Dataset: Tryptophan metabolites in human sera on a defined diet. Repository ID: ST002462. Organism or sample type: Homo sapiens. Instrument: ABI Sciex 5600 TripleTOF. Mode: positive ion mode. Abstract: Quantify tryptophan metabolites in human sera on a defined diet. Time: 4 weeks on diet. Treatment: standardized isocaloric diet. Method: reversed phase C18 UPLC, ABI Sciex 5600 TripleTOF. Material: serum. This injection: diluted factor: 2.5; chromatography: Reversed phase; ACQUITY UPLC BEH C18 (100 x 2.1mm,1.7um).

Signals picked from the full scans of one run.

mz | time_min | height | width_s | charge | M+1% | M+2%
275.189 | 13.92 | 1.7e2 | 11 | - | - | -
310.271 | 13.92 | 1.2e2 | 46 | - | - | -
379.253 | 13.95 | 3.9e2 | 7 | - | - | -
240.124 | 13.95 | 3.7e2 | 18 | - | - | -
335.256 | 13.95 | 3.4e2 | 14 | - | - | -
456.669 | 13.95 | 2.8e2 | 14 | - | - | -
313.309 | 13.95 | 2.6e2 | 14 | - | - | -
415.324 | 13.95 | 2.4e2 | 23 | - | - | -
265.208 | 13.95 | 1.9e2 | 14 | - | - | -
199.115 | 13.95 | 8.4e1 | 18 | - | - | -
167.122 | 13.95 | 6.5e1 | 14 | - | - | -
341.351 | 13.99 | 5.3e2 | 14 | - | - | -
261.248 | 13.99 | 3.9e2 | 16 | - | - | -
476.899 | 13.99 | 3.5e2 | 9 | - | - | -
334.251 | 13.99 | 3.3e2 | 9 | - | - | -
455.382 | 13.99 | 3.2e2 | 7 | - | - | -
441.990 | 13.99 | 3.0e2 | 9 | - | - | -
463.390 | 13.99 | 2.7e2 | 9 | - | - | -
426.338 | 13.99 | 2.4e2 | 14 | - | - | -
495.460 | 13.99 | 2.0e2 | 21 | - | - | -
405.381 | 13.99 | 2.0e2 | 14 | - | - | -
229.236 | 13.99 | 1.6e2 | 23 | - | - | -
359.335 | 13.99 | 1.6e2 | 18 | - | - | -
305.268 | 13.99 | 1.6e2 | 14 | - | - | -
465.340 | 13.99 | 1.2e2 | 18 | - | - | -
189.168 | 13.99 | 1.2e2 | 14 | - | - | -
420.367 | 13.99 | 1.1e2 | 32 | - | - | -
375.293 | 13.99 | 1.1e2 | 14 | - | - | -
241.279 | 13.99 | 8.6e1 | 14 | - | - | -
446.367 | 14.03 | 4.3e2 | 25 | - | - | -
327.287 | 14.03 | 4.0e2 | 30 | - | - | -
454.883 | 14.03 | 3.1e2 | 11 | - | - | -
249.210 | 14.03 | 3.0e2 | 14 | - | - | -
391.375 | 14.03 | 2.2e2 | 9 | - | - | -
403.822 | 14.03 | 2.0e2 | 74 | - | - | -
139.124 | 14.03 | 8.8e1 | 32 | - | - | -
430.426 | 14.07 | 4.1e2 | 21 | - | - | -
293.240 | 14.07 | 3.5e2 | 44 | - | - | -
423.320 | 14.07 | 1.7e2 | 23 | - | - | -
283.294 | 14.07 | 1.6e2 | 30 | - | - | -
395.373 | 14.07 | 1.2e2 | 32 | - | - | -
424.351 | 14.11 | 2.8e2 | 16 | - | - | -
253.242 | 14.11 | 2.3e2 | 25 | - | - | -
257.202 | 14.11 | 2.0e2 | 48 | - | - | -
247.216 | 14.11 | 1.8e2 | 18 | - | - | -
468.706 | 14.11 | 1.5e2 | 16 | - | - | -
217.203 | 14.11 | 1.2e2 | 21 | - | - | -
407.394 | 14.11 | 8.3e1 | 23 | - | - | -
459.303 | 14.15 | 3.7e2 | 14 | - | - | -
459.346 | 14.15 | 2.8e2 | 18 | - | - | -
277.209 | 14.18 | 5.0e2 | 11 | - | - | -
424.320 | 14.22 | 5.9e2 | 11 | - | - | -
282.309 | 14.22 | 5.8e2 | 25 | - | - | -
447.394 | 14.22 | 5.5e2 | 16 | - | - | -
421.841 | 14.22 | 4.3e2 | 11 | - | - | -
269.237 | 14.22 | 3.3e2 | 9 | - | - | -
490.693 | 14.22 | 2.7e2 | 16 | 3 | 72 | -
485.394 | 14.22 | 2.4e2 | 18 | - | - | -
163.091 | 14.22 | 2.3e2 | 7 | - | - | -
416.330 | 14.22 | 1.2e2 | 23 | - | - | -
145.135 | 14.22 | 1.2e2 | 60 | - | - | -
368.225 | 14.22 | 1.1e2 | 14 | - | - | -
461.342 | 14.26 | 5.7e2 | 9 | - | - | -
476.016 | 14.26 | 3.8e2 | 14 | 3 | 141 | -
467.423 | 14.26 | 2.5e2 | 21 | - | - | -
413.829 | 14.26 | 2.4e2 | 21 | - | - | -
404.326 | 14.26 | 2.0e2 | 37 | - | - | -
474.697 | 14.26 | 1.4e2 | 9 | - | - | -
381.302 | 14.26 | 1.1e2 | 9 | - | - | -
161.147 | 14.26 | 9.2e1 | 18 | - | - | -
115.121 | 14.26 | 8.3e1 | 14 | - | - | -
484.440 | 14.30 | 5.0e2 | 9 | - | - | -
423.818 | 14.30 | 2.9e2 | 99 | - | - | -
409.413 | 14.30 | 2.7e2 | 18 | - | - | -
214.202 | 14.30 | 2.4e2 | 9 | - | - | -
446.663 | 14.30 | 2.2e2 | 9 | - | - | -
461.673 | 14.30 | 1.9e2 | 11 | - | - | -
445.415 | 14.30 | 1.8e2 | 28 | - | - | -
383.335 | 14.30 | 1.8e2 | 30 | - | - | -
447.434 | 14.30 | 1.7e2 | 60 | - | - | -
499.388 | 14.30 | 1.3e2 | 21 | - | - | -
221.176 | 14.30 | 1.1e2 | 48 | - | - | -
303.264 | 14.34 | 3.2e2 | 7 | - | - | -
304.259 | 14.34 | 2.8e2 | 14 | - | - | -
380.294 | 14.34 | 2.5e2 | 14 | - | - | -
212.185 | 14.34 | 1.9e2 | 9 | - | - | -
341.346 | 14.34 | 1.4e2 | 23 | - | - | -
200.184 | 14.34 | 1.1e2 | 23 | - | - | -
199.189 | 14.34 | 8.8e1 | 9 | - | - | -
487.398 | 14.38 | 5.6e2 | 28 | - | - | -
371.283 | 14.38 | 5.2e2 | 21 | - | - | -
449.412 | 14.38 | 4.2e2 | 16 | - | - | -
475.392 | 14.38 | 3.7e2 | 11 | - | - | -
415.199 | 14.38 | 3.4e2 | 11 | - | - | -
483.907 | 14.38 | 2.9e2 | 16 | - | - | -
483.370 | 14.38 | 1.8e2 | 14 | - | - | -
295.256 | 14.38 | 1.5e2 | 21 | - | - | -
381.324 | 14.38 | 1.1e2 | 16 | - | - | -
368.286 | 14.38 | 8.6e1 | 12 | - | - | -
422.344 | 14.41 | 2.4e2 | 25 | - | - | -
273.197 | 14.41 | 1.7e2 | 32 | - | - | -
353.217 | 14.45 | 4.4e2 | 12 | - | - | -
417.381 | 14.45 | 4.1e2 | 7 | - | - | -
371.232 | 14.45 | 3.9e2 | 9 | - | - | -
300.312 | 14.45 | 2.6e2 | 16 | - | - | -
295.184 | 14.45 | 1.4e2 | 23 | - | - | -
153.104 | 14.45 | 1.2e2 | 25 | - | - | -
464.870 | 14.49 | 3.1e2 | 16 | - | - | -
306.310 | 14.49 | 2.9e2 | 16 | - | - | -
469.383 | 14.49 | 2.5e2 | 23 | - | - | -
495.700 | 14.49 | 1.8e2 | 16 | - | - | -
205.178 | 14.49 | 1.6e2 | 14 | - | - | -
461.890 | 14.49 | 1.5e2 | 14 | - | - | -
194.134 | 14.53 | 5.0e2 | 12 | - | - | -
283.273 | 14.53 | 4.5e2 | 7 | - | - | -
389.313 | 14.53 | 3.6e2 | 18 | - | - | -
245.251 | 14.53 | 3.4e2 | 16 | - | - | -
450.868 | 14.53 | 2.8e2 | 14 | - | - | -
155.120 | 14.53 | 2.7e2 | 30 | - | - | -
494.385 | 14.53 | 2.3e2 | 9 | - | - | -
282.307 | 14.53 | 2.2e2 | 9 | - | - | -
453.378 | 14.53 | 2.2e2 | 14 | - | - | -
493.714 | 14.53 | 1.7e2 | 14 | - | - | -
408.329 | 14.53 | 1.2e2 | 18 | - | - | -
273.288 | 14.53 | 1.1e2 | 37 | - | - | -
425.837 | 14.53 | 9.8e1 | 14 | - | - | -
229.240 | 14.53 | 7.4e1 | 21 | - | - | -
297.275 | 14.57 | 4.3e2 | 14 | - | - | -
442.353 | 14.57 | 4.0e2 | 23 | 2 | 38 | -
207.193 | 14.57 | 2.4e2 | 9 | - | - | -
342.316 | 14.57 | 1.5e2 | 28 | - | - | -
439.877 | 14.57 | 1.4e2 | 9 | - | - | -
407.287 | 14.57 | 1.3e2 | 9 | - | - | -
261.158 | 14.57 | 7.9e1 | 16 | - | - | -
335.256 | 14.57 | 7.1e1 | 23 | - | - | -
354.233 | 14.61 | 5.0e2 | 18 | - | - | -
441.348 | 14.61 | 5.0e2 | 37 | - | - | -
371.142 | 14.61 | 3.6e2 | 46 | - | - | -
431.435 | 14.61 | 2.7e2 | 34 | - | - | -
372.142 | 14.61 | 2.6e2 | 41 | - | - | -
427.299 | 14.61 | 1.4e2 | 18 | - | - | -
436.395 | 14.61 | 8.5e1 | 16 | - | - | -
239.261 | 14.64 | 5.2e2 | 16 | - | - | -
369.237 | 14.64 | 4.0e2 | 18 | 1 | 30 | -
364.323 | 14.64 | 2.9e2 | 11 | - | - | -
356.228 | 14.64 | 2.6e2 | 14 | - | - | -
253.262 | 14.64 | 2.5e2 | 18 | - | - | -
301.245 | 14.64 | 2.4e2 | 25 | - | - | -
319.261 | 14.64 | 2.4e2 | 23 | - | - | -
295.227 | 14.64 | 2.2e2 | 14 | - | - | -
249.210 | 14.64 | 1.8e2 | 18 | - | - | -
307.256 | 14.64 | 1.7e2 | 9 | - | - | -
235.230 | 14.64 | 1.7e2 | 21 | - | - | -
361.311 | 14.64 | 1.2e2 | 28 | - | - | -
384.871 | 14.64 | 1.1e2 | 18 | - | - | -
337.308 | 14.64 | 9.0e1 | 21 | - | - | -
175.164 | 14.64 | 8.0e1 | 32 | - | - | -
167.051 | 14.64 | 7.6e1 | 39 | - | - | -
111.126 | 14.64 | 6.9e1 | 16 | - | - | -
407.327 | 14.68 | 4.2e2 | 21 | - | - | -
307.297 | 14.68 | 3.7e2 | 18 | - | - | -
236.189 | 14.68 | 3.6e2 | 11 | - | - | -
226.204 | 14.68 | 3.2e2 | 11 | - | - | -
469.374 | 14.68 | 2.9e2 | 21 | - | - | -
368.230 | 14.68 | 2.3e2 | 14 | - | - | -
461.378 | 14.68 | 1.5e2 | 16 | - | - | -
367.339 | 14.68 | 1.5e2 | 57 | - | - | -
377.310 | 14.68 | 1.4e2 | 9 | - | - | -
365.178 | 14.68 | 1.4e2 | 18 | - | - | -
279.123 | 14.68 | 1.3e2 | 46 | - | - | -
345.276 | 14.68 | 1.1e2 | 30 | - | - | -
343.168 | 14.68 | 9.0e1 | 11 | - | - | -
149.146 | 14.72 | 5.4e2 | 14 | - | - | -
95.093 | 14.72 | 2.2e2 | 25 | - | - | -
451.339 | 14.72 | 1.3e2 | 21 | 3 | 100 | -
136.074 | 14.72 | 1.0e2 | 55 | - | - | -
94.072 | 14.72 | 7.9e1 | 51 | - | - | -
423.313 | 14.76 | 4.5e2 | 46 | - | - | -
420.337 | 14.76 | 4.2e2 | 11 | 2 | 35 | -
466.340 | 14.76 | 4.1e2 | 23 | - | - | -
479.389 | 14.76 | 3.0e2 | 34 | - | - | -
409.341 | 14.76 | 2.9e2 | 9 | - | - | -
429.357 | 14.76 | 2.6e2 | 11 | - | - | -
237.209 | 14.76 | 2.4e2 | 14 | - | - | -
477.371 | 14.76 | 2.3e2 | 18 | - | - | -
241.278 | 14.76 | 2.0e2 | 34 | - | - | -
390.315 | 14.76 | 1.9e2 | 16 | - | - | -
147.129 | 14.76 | 1.8e2 | 23 | - | - | -
255.256 | 14.76 | 1.8e2 | 28 | - | - | -
337.202 | 14.76 | 1.7e2 | 46 | - | - | -
486.363 | 14.76 | 1.7e2 | 25 | - | - | -
203.186 | 14.76 | 1.6e2 | 18 | - | - | -
217.202 | 14.76 | 1.6e2 | 16 | - | - | -
355.110 | 14.76 | 1.6e2 | 28 | - | - | -
437.328 | 14.76 | 1.5e2 | 41 | - | - | -
363.295 | 14.76 | 1.4e2 | 12 | - | - | -
220.202 | 14.76 | 1.3e2 | 80 | - | - | -
399.386 | 14.76 | 1.3e2 | 16 | - | - | -
251.155 | 14.76 | 1.1e2 | 18 | - | - | -
391.825 | 14.76 | 1.0e2 | 21 | - | - | -
410.310 | 14.76 | 9.6e1 | 21 | - | - | -
222.169 | 14.80 | 5.6e2 | 9 | - | - | -
135.129 | 14.80 | 2.7e2 | 14 | - | - | -
399.314 | 14.80 | 1.9e2 | 21 | - | - | -
215.148 | 14.80 | 9.9e1 | 18 | - | - | -
74.065 | 14.80 | 6.9e1 | 32 | - | - | -
121.111 | 14.87 | 2.1e2 | 14 | - | - | -
123.109 | 14.87 | 1.6e2 | 44 | - | - | -
409.815 | 14.87 | 1.5e2 | 23 | - | - | -
313.309 | 14.87 | 1.4e2 | 39 | - | - | -
211.190 | 14.87 | 1.3e2 | 53 | - | - | -
100.964 | 14.87 | 1.1e2 | 51 | - | - | -
143.971 | 14.87 | 9.6e1 | 46 | - | - | -
84.966 | 14.87 | 7.3e1 | 41 | - | - | -
407.288 | 14.91 | 5.9e2 | 21 | 1 | 37 | -
213.169 | 14.91 | 5.1e2 | 14 | - | - | -
494.413 | 14.91 | 3.8e2 | 12 | - | - | -
161.147 | 14.91 | 3.5e2 | 25 | - | - | -
473.201 | 14.91 | 2.9e2 | 9 | - | - | -
371.274 | 14.91 | 1.0e2 | 14 | - | - | -
283.255 | 14.95 | 5.7e2 | 9 | - | - | -
493.393 | 14.95 | 4.2e2 | 18 | 2 | 56 | -
327.286 | 14.95 | 2.4e2 | 14 | - | - | -
498.387 | 14.95 | 2.2e2 | 32 | 3 | 55 | -
295.181 | 14.95 | 8.4e1 | 21 | - | - | -
478.034 | 14.95 | 5.7e1 | 16 | - | - | -
115.973 | 14.95 | 5.7e1 | 18 | - | - | -
368.260 | 14.99 | 5.7e2 | 14 | - | - | -
485.364 | 14.99 | 4.5e2 | 25 | 3 | 64 | -
240.257 | 14.99 | 4.3e2 | 7 | - | - | -
192.154 | 14.99 | 1.9e2 | 21 | - | - | -
153.141 | 14.99 | 1.5e2 | 32 | - | - | -
490.917 | 14.99 | 1.0e2 | 16 | - | - | -
431.398 | 14.99 | 1.0e2 | 21 | - | - | -
401.386 | 14.99 | 7.8e1 | 14 | - | - | -
471.377 | 15.03 | 4.0e2 | 14 | 2 | 59 | -
294.275 | 15.03 | 3.6e2 | 18 | - | - | -
383.361 | 15.03 | 2.1e2 | 32 | 2 | 41 | -
460.385 | 15.03 | 1.8e2 | 11 | - | - | -
483.709 | 15.03 | 1.3e2 | 18 | 3 | 130 | -
468.901 | 15.03 | 1.1e2 | 16 | - | - | -
414.823 | 15.03 | 1.1e2 | 32 | - | - | -
99.976 | 15.03 | 9.6e1 | 23 | - | - | -
199.115 | 15.03 | 8.7e1 | 37 | - | - | -
158.168 | 15.03 | 6.8e1 | 18 | - | - | -
258.125 | 15.03 | 5.8e1 | 21 | - | - | -
399.816 | 15.07 | 4.3e2 | 16 | - | - | -
236.191 | 15.07 | 3.9e2 | 9 | - | - | -
459.303 | 15.07 | 3.4e2 | 39 | - | - | -
448.398 | 15.07 | 3.1e2 | 14 | - | - | -
449.416 | 15.07 | 3.1e2 | 14 | - | - | -
480.395 | 15.07 | 3.0e2 | 18 | - | - | -
470.686 | 15.07 | 3.0e2 | 18 | 3 | 99 | -
479.892 | 15.07 | 3.0e2 | 16 | - | - | -
378.368 | 15.07 | 2.9e2 | 83 | 2 | 44 | -
305.190 | 15.07 | 2.9e2 | 46 | - | - | -
277.244 | 15.07 | 2.9e2 | 9 | - | - | -
311.216 | 15.07 | 2.8e2 | 11 | - | - | -
364.854 | 15.07 | 2.6e2 | 9 | - | - | -
364.347 | 15.07 | 2.6e2 | 16 | - | - | -
391.376 | 15.07 | 2.5e2 | 41 | - | - | -
239.262 | 15.07 | 2.5e2 | 9 | - | - | -
387.299 | 15.07 | 2.3e2 | 23 | - | - | -
424.320 | 15.07 | 2.2e2 | 18 | - | - | -
392.886 | 15.07 | 2.0e2 | 48 | 2 | 67 | -
253.241 | 15.07 | 2.0e2 | 12 | - | - | -
356.838 | 15.07 | 1.8e2 | 18 | - | - | -
416.827 | 15.07 | 1.7e2 | 11 | - | - | -
436.827 | 15.07 | 1.7e2 | 23 | - | - | -
262.252 | 15.07 | 1.7e2 | 18 | - | - | -
425.834 | 15.07 | 1.7e2 | 41 | - | - | -
372.147 | 15.07 | 1.6e2 | 9 | - | - | -
341.131 | 15.07 | 1.6e2 | 48 | - | - | -
365.306 | 15.07 | 1.6e2 | 16 | - | - | -
413.829 | 15.07 | 1.6e2 | 23 | - | - | -
385.212 | 15.07 | 1.4e2 | 25 | - | - | -
369.168 | 15.07 | 1.3e2 | 11 | - | - | -
123.127 | 15.07 | 1.3e2 | 21 | - | - | -
235.192 | 15.07 | 1.3e2 | 62 | - | - | -
315.212 | 15.07 | 1.1e2 | 48 | - | - | -
270.308 | 15.07 | 9.5e1 | 46 | - | - | -
165.107 | 15.07 | 7.9e1 | 18 | - | - | -
300.261 | 15.10 | 2.7e2 | 18 | - | - | -
377.360 | 15.10 | 1.8e2 | 21 | - | - | -
336.316 | 15.10 | 9.1e1 | 25 | - | - | -
242.310 | 15.10 | 8.4e1 | 21 | - | - | -
483.380 | 15.14 | 4.9e2 | 9 | - | - | -
261.248 | 15.14 | 4.3e2 | 21 | - | - | -
341.342 | 15.14 | 2.2e2 | 12 | - | - | -
457.879 | 15.14 | 1.9e2 | 14 | - | - | -
339.381 | 15.14 | 1.7e2 | 32 | - | - | -
243.237 | 15.14 | 1.6e2 | 28 | - | - | -
410.808 | 15.14 | 1.5e2 | 23 | - | - | -
469.035 | 15.14 | 1.1e2 | 14 | - | - | -
399.392 | 15.14 | 1.0e2 | 23 | - | - | -
323.255 | 15.18 | 5.3e2 | 14 | - | - | -
460.354 | 15.18 | 4.6e2 | 28 | 2 | 57 | -
266.281 | 15.18 | 2.0e2 | 18 | - | - | -
375.294 | 15.18 | 1.7e2 | 16 | - | - | -
449.363 | 15.18 | 1.6e2 | 25 | - | - | -
343.826 | 15.18 | 1.2e2 | 51 | - | - | -
158.977 | 15.18 | 5.9e1 | 23 | - | - | -
463.357 | 15.22 | 1.4e2 | 21 | - | - | -
373.316 | 15.22 | 1.4e2 | 41 | - | - | -
433.342 | 15.22 | 6.2e1 | 18 | - | - | -
375.364 | 15.26 | 5.2e2 | 7 | - | - | -
97.108 | 15.26 | 4.6e2 | 7 | - | - | -
401.335 | 15.26 | 3.9e2 | 28 | - | - | -
219.232 | 15.26 | 3.8e2 | 14 | - | - | -
81.075 | 15.26 | 2.6e2 | 30 | - | - | -
321.276 | 15.30 | 5.7e2 | 11 | - | - | -
423.317 | 15.30 | 2.9e2 | 16 | - | - | -
469.379 | 15.30 | 2.8e2 | 16 | - | - | -
251.227 | 15.30 | 2.1e2 | 14 | - | - | -
229.166 | 15.30 | 2.0e2 | 16 | - | - | -
395.375 | 15.30 | 1.0e2 | 32 | - | - | -
275.303 | 15.33 | 5.7e2 | 14 | 1 | 21 | -
461.378 | 15.33 | 2.0e2 | 28 | - | - | -
433.423 | 15.33 | 1.4e2 | 21 | - | - | -
429.376 | 15.33 | 1.3e2 | 41 | - | - | -
212.223 | 15.33 | 9.3e1 | 11 | - | - | -
434.344 | 15.33 | 6.1e1 | 21 | - | - | -
470.444 | 15.37 | 4.1e2 | 11 | - | - | -
117.079 | 15.37 | 2.4e2 | 11 | - | - | -
438.341 | 15.37 | 2.2e2 | 14 | 2 | 49 | -
456.006 | 15.37 | 2.0e2 | 18 | - | - | -
389.312 | 15.37 | 2.0e2 | 9 | - | - | -
451.429 | 15.37 | 1.9e2 | 30 | - | - | -
393.251 | 15.37 | 1.8e2 | 34 | - | - | -
337.198 | 15.37 | 1.7e2 | 14 | - | - | -
373.140 | 15.37 | 1.7e2 | 18 | - | - | -
342.318 | 15.37 | 1.5e2 | 124 | - | - | -
394.311 | 15.37 | 1.5e2 | 14 | - | - | -
275.193 | 15.37 | 1.4e2 | 64 | - | - | -
282.281 | 15.37 | 1.2e2 | 48 | - | - | -
226.239 | 15.37 | 1.1e2 | 14 | - | - | -
403.327 | 15.37 | 1.1e2 | 23 | - | - | -
386.377 | 15.37 | 9.8e1 | 14 | - | - | -
211.226 | 15.37 | 8.0e1 | 14 | - | - | -
223.191 | 15.41 | 4.2e2 | 14 | - | - | -
364.348 | 15.41 | 2.4e2 | 16 | - | - | -
229.239 | 15.41 | 1.6e2 | 34 | - | - | -
315.325 | 15.41 | 1.6e2 | 18 | - | - | -
436.358 | 15.41 | 1.2e2 | 11 | - | - | -
307.295 | 15.41 | 9.0e1 | 21 | - | - | -
242.272 | 15.45 | 5.1e2 | 9 | - | - | -
111.126 | 15.45 | 1.7e2 | 34 | - | - | -
359.335 | 15.45 | 7.3e1 | 18 | - | - | -
405.414 | 15.49 | 1.3e2 | 23 | - | - | -
215.147 | 15.49 | 1.1e2 | 14 | - | - | -
205.179 | 15.49 | 1.1e2 | 16 | - | - | -
341.216 | 15.53 | 2.9e2 | 21 | - | - | -
313.364 | 15.53 | 2.4e2 | 11 | - | - | -
289.224 | 15.53 | 2.2e2 | 9 | - | - | -
406.887 | 15.53 | 1.9e2 | 103 | 2 | 77 | -
299.290 | 15.53 | 1.8e2 | 30 | - | - | -
433.384 | 15.53 | 1.2e2 | 11 | - | - | -
372.143 | 15.53 | 1.1e2 | 32 | - | - | -
363.291 | 15.53 | 1.0e2 | 28 | - | - | -
385.335 | 15.56 | 4.7e2 | 11 | - | - | -
489.412 | 15.56 | 3.9e2 | 23 | 1 | 37 | -
277.245 | 15.56 | 2.4e2 | 14 | - | - | -
421.415 | 15.56 | 1.8e2 | 11 | - | - | -
427.356 | 15.56 | 1.5e2 | 30 | - | - | -
467.423 | 15.56 | 1.5e2 | 14 | - | - | -
118.096 | 15.56 | 1.0e2 | 18 | - | - | -
256.287 | 15.56 | 9.9e1 | 21 | - | - | -
241.276 | 15.56 | 9.3e1 | 67 | - | - | -
427.352 | 15.60 | 3.4e2 | 18 | 1 | 28 | -
435.322 | 15.60 | 3.3e2 | 16 | - | - | -
468.441 | 15.60 | 2.9e2 | 11 | - | - | -
338.382 | 15.60 | 1.9e2 | 23 | - | - | -
467.352 | 15.60 | 1.9e2 | 14 | - | - | -
403.403 | 15.60 | 1.8e2 | 14 | - | - | -
379.327 | 15.60 | 1.7e2 | 21 | - | - | -
395.257 | 15.60 | 1.6e2 | 9 | - | - | -
381.308 | 15.60 | 1.6e2 | 28 | - | - | -
383.251 | 15.60 | 1.4e2 | 16 | - | - | -
380.290 | 15.60 | 1.2e2 | 21 | - | - | -
393.384 | 15.60 | 1.2e2 | 9 | - | - | -
195.141 | 15.60 | 9.0e1 | 11 | - | - | -
355.152 | 15.60 | 9.0e1 | 21 | - | - | -
459.301 | 15.60 | 8.6e1 | 23 | - | - | -
407.386 | 15.64 | 3.3e2 | 25 | - | - | -
228.224 | 15.64 | 3.0e2 | 23 | - | - | -
495.444 | 15.64 | 2.5e2 | 11 | - | - | -
282.401 | 15.64 | 2.2e2 | 16 | - | - | -
386.380 | 15.64 | 1.5e2 | 44 | - | - | -
97.072 | 15.64 | 1.1e2 | 25 | - | - | -
178.182 | 15.64 | 9.5e1 | 14 | - | - | -
125.143 | 15.64 | 7.9e1 | 41 | - | - | -
181.176 | 15.68 | 5.6e2 | 16 | - | - | -
209.210 | 15.68 | 5.5e2 | 16 | - | - | -
195.193 | 15.68 | 5.0e2 | 18 | - | - | -
143.119 | 15.68 | 5.0e2 | 18 | - | - | -
167.158 | 15.68 | 4.9e2 | 16 | 1 | 16 | -
135.129 | 15.68 | 4.8e2 | 9 | - | - | -
163.163 | 15.68 | 4.7e2 | 18 | - | - | -
339.220 | 15.68 | 4.5e2 | 18 | 1 | 24 | -
153.141 | 15.68 | 4.2e2 | 16 | - | - | -
